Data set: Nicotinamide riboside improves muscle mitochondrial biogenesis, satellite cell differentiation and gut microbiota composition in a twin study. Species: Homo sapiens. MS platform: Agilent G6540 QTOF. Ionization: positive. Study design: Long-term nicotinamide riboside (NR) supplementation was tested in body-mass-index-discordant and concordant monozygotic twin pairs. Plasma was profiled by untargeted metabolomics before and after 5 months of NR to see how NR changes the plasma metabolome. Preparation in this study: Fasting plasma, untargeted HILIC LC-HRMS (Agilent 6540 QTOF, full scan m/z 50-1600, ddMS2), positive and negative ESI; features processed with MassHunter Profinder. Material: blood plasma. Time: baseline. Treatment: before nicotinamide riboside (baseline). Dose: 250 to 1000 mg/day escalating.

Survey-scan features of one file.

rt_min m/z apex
4.35 188.071 8.5e4
4.35 159.092 9.1e3
4.35 243.053 6.4e3
4.35 146.060 5.2e3
4.35 132.080 2.9e3
4.35 144.080 2.8e3
4.35 130.065 2.8e3
4.35 409.187 2.5e3
4.36 209.093 1.4e4
4.36 192.065 2.5e3
4.37 176.128 2.6e3
4.41 130.086 4.0e3
4.43 144.102 2.0e4
4.45 229.155 1.8e4
4.49 148.097 8.0e3
4.53 132.102 2.9e5
4.53 138.055 1.7e5
4.53 86.096 5.1e4
4.53 248.149 7.0e3
4.54 158.068 2.2e3
4.59 194.118 3.4e3
4.62 144.982 7.9e3
4.62 122.081 2.7e3
4.63 146.980 4.4e3
4.66 103.955 2.4e3
4.70 906.824 5.3e3
4.70 1178.772 3.8e3
4.70 1450.720 2.9e3
4.71 64.016 3.9e4
4.71 498.900 1.1e4
4.71 282.119 3.2e3
4.72 226.952 8.5e4
4.72 90.977 7.3e4
4.72 430.913 1.6e4
4.72 566.887 8.1e3
4.72 634.874 7.0e3
4.72 770.849 6.0e3
4.72 838.836 5.8e3
4.72 974.811 4.9e3
4.72 1042.798 4.3e3
